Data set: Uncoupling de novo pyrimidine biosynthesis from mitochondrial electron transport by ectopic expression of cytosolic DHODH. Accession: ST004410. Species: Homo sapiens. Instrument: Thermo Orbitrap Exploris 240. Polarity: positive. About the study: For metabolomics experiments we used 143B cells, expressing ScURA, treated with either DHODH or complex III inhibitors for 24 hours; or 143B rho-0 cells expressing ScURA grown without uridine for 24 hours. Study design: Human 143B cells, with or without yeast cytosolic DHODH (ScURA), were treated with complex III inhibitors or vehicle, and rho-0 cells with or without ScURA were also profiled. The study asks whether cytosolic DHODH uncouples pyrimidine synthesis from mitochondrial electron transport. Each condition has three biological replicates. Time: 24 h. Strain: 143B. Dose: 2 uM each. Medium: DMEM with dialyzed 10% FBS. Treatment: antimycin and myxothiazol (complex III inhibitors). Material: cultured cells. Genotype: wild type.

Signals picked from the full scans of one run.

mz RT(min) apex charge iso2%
114.091 0.34 7.3e5 - -
70.065 0.34 2.7e5 - -
116.071 0.34 1.9e5 - -
116.107 0.34 1.4e5 - -
327.008 0.36 3.0e5 - -
217.107 0.36 2.5e5 - -
85.076 0.41 8.4e5 - -
103.087 0.41 3.6e5 - -
98.071 0.41 2.0e5 - -
256.059 0.58 8.6e4 - -
234.077 0.60 1.1e6 - -
85.076 0.60 6.1e5 - -
98.071 0.60 2.7e5 - -
103.087 0.60 2.1e5 - -
239.149 0.71 2.4e5 - -
85.076 0.74 3.7e5 - -
103.087 0.74 1.6e5 - -
98.071 0.74 1.5e5 - -
234.077 0.77 1.2e6 - -
190.107 0.80 6.4e5 - -
85.076 0.80 6.4e5 - -
103.087 0.80 2.7e5 - -
98.071 0.80 1.6e5 - -
234.077 0.91 1.2e6 - -
194.085 0.91 7.0e5 - -
190.107 0.91 7.0e5 - -
85.076 0.97 8.1e5 - -
103.087 0.97 3.1e5 - -
98.071 0.97 2.0e5 - -
101.071 0.97 1.0e5 - -
445.165 0.97 9.5e4 - -
190.107 0.99 6.9e5 - -
234.077 1.04 1.3e6 - -
652.345 1.07 1.7e5 - -
836.544 1.08 2.7e5 1 -
709.537 1.08 1.6e5 - -
841.578 1.08 1.1e5 - -
624.313 1.08 8.9e4 - -
265.082 1.10 1.3e6 1 -
762.528 1.10 2.9e5 1 46
788.544 1.10 2.7e5 1 68
838.560 1.10 2.7e5 1 -
237.087 1.10 2.6e5 - -
812.544 1.10 2.4e5 - -
627.535 1.10 1.4e5 - -
339.289 1.10 1.3e5 - -
61.031 1.10 1.2e5 - -
563.296 1.10 1.2e5 - -
880.591 1.10 9.1e4 - -
705.592 1.12 9.5e5 1 10
806.570 1.12 8.0e5 1 -
790.559 1.12 5.1e5 1 64
704.523 1.12 4.0e5 1 -
87.400 1.12 3.7e5 - -
452.337 1.12 3.6e5 1 -
297.108 1.12 2.2e5 - -
767.578 1.12 1.5e5 - -
690.458 1.12 1.4e5 - -
741.526 1.12 9.4e4 - -
832.585 1.13 5.8e5 - -
730.538 1.13 4.6e5 1 -
610.184 1.13 4.4e5 1 26
674.463 1.13 4.0e5 1 30
492.196 1.13 3.5e5 1 -
837.620 1.13 2.6e5 - -
838.631 1.13 2.3e5 1 -
779.578 1.13 2.2e5 1 -
796.585 1.13 2.2e5 1 -
701.559 1.13 2.2e5 - -
742.575 1.13 1.9e5 - -
196.080 1.13 1.5e5 - -
804.553 1.13 1.5e5 - -
721.558 1.13 1.5e5 - -
84.286 1.13 1.4e5 - -
716.523 1.13 1.4e5 - -
798.601 1.13 1.4e5 - -
291.253 1.13 1.3e5 - -
78.504 1.13 1.1e5 - -
638.572 1.13 9.6e4 - -
371.101 1.13 9.1e4 - -
131.070 1.13 9.0e4 - -
775.546 1.13 8.8e4 - -
854.570 1.13 8.7e4 - -
824.652 1.13 8.6e4 - -
746.571 1.15 1.4e6 1 15
724.528 1.15 1.0e6 1 13
752.560 1.15 8.8e5 1 -
84.510 1.15 8.3e5 - -
507.234 1.15 7.3e5 1 -
774.601 1.15 7.1e5 1 13
813.685 1.15 6.4e5 - -
750.544 1.15 5.9e5 - -
618.400 1.15 4.6e5 - -
796.622 1.15 4.5e5 - -
794.607 1.15 4.4e5 - -
756.554 1.15 4.4e5 1 -
748.528 1.15 3.3e5 - -
780.554 1.15 2.8e5 1 -
226.925 1.15 2.7e5 - -
383.218 1.15 2.7e5 - -
792.591 1.15 2.5e5 1 -
81.395 1.15 2.4e5 - -
754.537 1.15 2.1e5 1 -
719.542 1.15 2.1e5 - -
811.669 1.15 2.0e5 1 -
536.166 1.15 2.0e5 - -
721.594 1.15 1.7e5 - -
822.636 1.15 1.3e5 - -
550.126 1.15 1.3e5 - -
584.357 1.15 1.1e5 - -
81.506 1.15 1.1e5 - -
729.590 1.15 1.0e5 - -
87.624 1.15 9.8e4 - -
568.458 1.15 9.6e4 - -
238.129 1.15 9.1e4 - -
460.294 1.15 8.3e4 - -
625.519 1.15 8.0e4 - -
718.575 1.16 1.1e6 1 -
744.554 1.16 9.5e5 1 -
122.051 1.16 7.8e5 - -
772.622 1.16 7.3e5 1 -
766.538 1.16 7.2e5 1 -
774.637 1.16 5.7e5 1 -
814.633 1.16 5.7e5 1 -
359.125 1.16 4.3e5 1 -
794.570 1.16 3.9e5 - -
84.621 1.16 3.8e5 - -
87.400 1.16 3.6e5 - -
489.226 1.16 3.3e5 - -
471.177 1.16 3.2e5 - -
770.606 1.16 3.0e5 1 -
731.606 1.16 2.7e5 1 -
476.184 1.16 2.6e5 - -
702.543 1.16 2.4e5 1 -
122.302 1.16 2.1e5 - -
489.177 1.16 2.0e5 - -
728.559 1.16 1.9e5 - -
690.543 1.16 1.9e5 1 -
742.539 1.16 1.9e5 1 -
787.668 1.16 1.7e5 - -
87.512 1.16 1.6e5 - -
473.175 1.16 1.5e5 - -
700.528 1.16 1.3e5 - -
114.045 1.16 1.2e5 - -
722.513 1.16 1.2e5 - -
532.385 1.16 1.1e5 - -
213.095 1.16 9.2e4 - -
82.956 1.16 9.0e4 - -
706.453 1.16 8.6e4 - -
212.099 1.16 8.5e4 - -
768.554 1.18 1.2e6 1 18
744.590 1.18 8.6e5 1 -
834.601 1.18 6.8e5 1 -
772.586 1.18 5.9e5 1 -
716.559 1.18 3.6e5 1 -
680.480 1.18 3.0e5 1 -
833.588 1.18 2.9e5 - -
776.559 1.18 2.4e5 1 -
740.523 1.18 2.3e5 - -
122.050 1.18 2.1e5 - -
184.073 1.18 1.9e5 - -
675.544 1.18 1.8e5 - -
648.424 1.18 1.8e5 - -
472.226 1.18 1.7e5 - -
678.507 1.18 1.6e5 - -
546.256 1.18 1.5e5 - -
78.175 1.18 1.2e5 - -
81.619 1.18 1.1e5 - -
401.248 1.18 1.0e5 - -
684.203 1.18 1.0e5 - -
689.559 1.18 1.0e5 - -
256.175 1.18 9.3e4 - -
486.188 1.19 1.1e6 1 97
768.589 1.19 5.5e5 1 -
836.617 1.19 5.0e5 - -
718.539 1.19 4.5e5 - -
720.591 1.19 3.7e5 - -
720.554 1.19 3.5e5 - -
814.688 1.19 3.4e5 1 -
751.547 1.19 3.2e5 - -
692.559 1.19 3.1e5 1 -
766.575 1.19 2.8e5 - -
502.183 1.19 2.7e5 - -
510.186 1.19 2.4e5 - -
538.519 1.19 2.3e5 - -
797.625 1.19 2.3e5 - -
795.609 1.19 2.3e5 - -
456.197 1.19 2.2e5 - -
800.616 1.19 2.1e5 1 -
226.928 1.19 2.0e5 - -
650.439 1.19 1.9e5 - -
619.404 1.19 1.9e5 - -
732.588 1.19 1.8e5 - -
442.151 1.19 1.7e5 - -
730.574 1.19 1.4e5 - -
648.629 1.19 1.4e5 - -
596.335 1.19 1.3e5 - -
432.177 1.19 1.2e5 - -
814.560 1.19 1.2e5 - -
240.170 1.19 1.0e5 - -
650.396 1.19 8.6e4 - -
307.185 1.19 8.6e4 - -
520.194 1.21 5.4e5 1 -
472.172 1.21 5.3e5 - -
365.207 1.21 2.0e5 - -
369.351 1.21 1.7e5 - -
785.653 1.21 1.7e5 - -
778.575 1.21 1.6e5 - -
389.112 1.21 1.5e5 - -
459.186 1.21 1.5e5 - -
297.082 1.21 1.4e5 - -
428.146 1.21 1.3e5 - -
476.204 1.21 1.1e5 - -
172.097 1.21 1.0e5 - -
385.306 1.21 9.2e4 - -
470.347 1.22 7.8e5 1 -
572.334 1.22 3.8e5 - -
442.162 1.22 3.5e5 - -
795.573 1.22 2.0e5 - -
567.291 1.22 1.8e5 - -
820.622 1.22 1.4e5 1 -
536.188 1.22 1.1e5 - -
553.276 1.22 1.0e5 - -
400.244 1.24 4.3e5 - -
460.172 1.24 2.6e5 - -
325.201 1.24 2.3e5 - -
622.408 1.24 1.9e5 - -
454.162 1.24 1.9e5 - -
663.454 1.24 1.7e5 - -
283.092 1.24 1.6e5 - -
848.770 1.24 1.6e5 - -
269.247 1.24 1.4e5 - -
540.437 1.24 1.4e5 - -
336.311 1.24 1.1e5 - -
502.373 1.24 1.1e5 - -
257.190 1.24 1.1e5 - -
522.319 1.25 3.8e5 - -
550.351 1.25 3.0e5 1 -
299.258 1.25 1.9e5 - -
522.210 1.25 1.8e5 - -
486.306 1.25 1.7e5 - -
271.227 1.25 1.4e5 - -
257.149 1.25 1.3e5 - -
444.332 1.25 1.3e5 - -
754.570 1.25 1.0e5 - -
380.337 1.25 9.8e4 - -
279.159 1.27 1.0e6 1 -
415.288 1.27 6.1e5 - -
149.023 1.27 4.1e5 - -
311.179 1.27 2.6e5 - -
876.801 1.27 1.6e5 - -
528.272 1.27 1.5e5 - -
296.194 1.27 1.3e5 - -
488.358 1.27 1.1e5 - -
379.248 1.27 1.1e5 - -
410.254 1.27 1.0e5 - -
311.185 1.29 1.1e6 1 -
397.258 1.29 9.3e5 1 -
259.169 1.29 4.8e5 - -
281.175 1.29 3.3e5 - -
297.242 1.29 2.4e5 - -
222.120 1.29 1.6e5 - -
165.055 1.29 1.6e5 - -
524.335 1.29 1.6e5 - -
207.117 1.29 1.4e5 - -
309.170 1.29 1.0e5 - -
411.322 1.29 9.1e4 - -
246.152 1.30 1.3e6 1 -
277.180 1.30 9.4e5 - -
530.288 1.30 7.5e5 1 -
267.172 1.30 2.8e5 - -
315.174 1.30 1.7e5 - -
484.327 1.30 1.7e5 - -
244.137 1.30 1.7e5 - -
299.185 1.30 1.6e5 - -
260.168 1.30 1.5e5 - -
573.338 1.30 1.3e5 - -
241.216 1.30 1.3e5 - -
370.259 1.30 1.1e5 - -
384.238 1.30 1.0e5 - -
295.190 1.32 5.1e5 - -
544.340 1.32 5.0e5 - -
259.190 1.32 4.3e5 - -
328.212 1.32 3.9e5 - -
232.136 1.32 2.6e5 - -
344.243 1.32 2.5e5 - -
262.144 1.32 2.5e5 - -
381.148 1.32 2.2e5 - -
359.164 1.32 2.1e5 - -
343.133 1.32 2.0e5 - -
554.288 1.32 1.8e5 - -
400.280 1.32 1.7e5 - -
369.227 1.32 1.6e5 - -
356.279 1.32 1.6e5 - -
446.275 1.32 1.4e5 - -
83.060 1.32 8.2e4 - -
367.132 1.33 9.2e5 1 -
395.243 1.33 3.6e5 1 -
293.175 1.33 3.3e5 - -
272.186 1.33 3.3e5 - -
386.254 1.33 2.7e5 - -
269.211 1.33 2.5e5 - -
323.185 1.33 2.5e5 - -
241.180 1.33 2.3e5 - -
283.190 1.33 2.3e5 - -
159.065 1.33 2.1e5 - -
568.340 1.33 2.0e5 - -
429.248 1.33 1.7e5 - -
524.298 1.33 1.7e5 - -
316.212 1.33 1.6e5 - -
191.179 1.33 1.6e5 - -
205.086 1.33 1.5e5 - -
345.185 1.33 1.4e5 - -
290.142 1.33 1.3e5 - -
497.307 1.33 1.0e5 - -
500.277 1.33 9.7e4 - -
221.117 1.35 1.3e6 - -
249.185 1.35 3.7e5 - -
292.227 1.35 3.3e5 - -
218.121 1.35 3.0e5 - -
249.206 1.35 3.0e5 - -
312.217 1.35 3.0e5 - -
369.170 1.35 2.8e5 - -
237.185 1.35 2.3e5 - -
278.183 1.35 2.2e5 - -
295.227 1.35 2.2e5 - -
236.113 1.35 2.0e5 - -
298.201 1.35 1.9e5 - -
419.241 1.35 1.9e5 - -
203.107 1.35 1.9e5 - -
181.159 1.35 1.8e5 - -
225.185 1.35 1.8e5 - -
256.191 1.35 1.7e5 - -
213.185 1.35 1.7e5 - -
342.228 1.35 1.7e5 - -
247.227 1.35 1.6e5 - -
428.264 1.35 1.6e5 - -
257.175 1.35 1.5e5 - -
317.288 1.35 1.4e5 - -
448.136 1.35 1.4e5 - -
313.257 1.35 1.3e5 - -
286.238 1.35 1.3e5 - -
255.232 1.35 1.2e5 - -
402.249 1.35 1.2e5 - -
219.174 1.35 1.2e5 - -
253.216 1.35 1.2e5 - -
376.191 1.35 1.1e5 - -
277.128 1.35 1.1e5 - -
270.243 1.35 9.4e4 - -
522.355 1.36 1.2e6 1 -
298.274 1.36 1.2e6 1 -
278.248 1.36 6.3e5 1 -
255.159 1.36 5.4e5 - -
227.200 1.36 4.6e5 - -
432.238 1.36 3.4e5 - -
105.070 1.36 3.3e5 - -
310.238 1.36 2.8e5 - -
281.102 1.36 2.7e5 - -
279.232 1.36 2.3e5 - -
253.144 1.36 1.9e5 - -
237.148 1.36 1.9e5 - -
548.335 1.36 1.5e5 - -
307.238 1.36 1.5e5 - -
310.201 1.36 1.5e5 - -
269.175 1.36 1.4e5 - -
490.243 1.36 1.4e5 - -
430.280 1.36 1.4e5 - -
277.216 1.36 1.3e5 - -
258.116 1.36 1.2e5 - -
282.279 1.36 1.2e5 - -
165.127 1.36 1.2e5 - -
267.123 1.38 1.3e6 1 -
294.243 1.38 1.1e6 - -
502.293 1.38 7.3e5 1 -
101.060 1.38 4.0e5 - -
330.264 1.38 2.7e5 - -
413.253 1.38 2.7e5 - -
272.131 1.38 2.7e5 - -
308.222 1.38 2.7e5 - -
213.148 1.38 2.6e5 - -
197.117 1.38 2.6e5 - -
329.154 1.38 2.5e5 - -
309.206 1.38 2.5e5 - -
253.180 1.38 2.3e5 - -
189.069 1.38 2.2e5 - -
258.206 1.38 2.0e5 - -
260.131 1.38 1.8e5 - -
197.154 1.38 1.8e5 - -
185.154 1.38 1.7e5 - -
343.169 1.38 1.7e5 - -
205.143 1.38 1.7e5 - -
415.211 1.38 1.6e5 - -
434.254 1.38 1.6e5 - -
285.170 1.38 1.4e5 - -
452.277 1.38 1.4e5 - -
265.180 1.38 1.3e5 - -
313.237 1.38 1.3e5 - -
276.144 1.38 1.3e5 - -
327.078 1.38 1.2e5 - -
313.159 1.38 1.1e5 - -
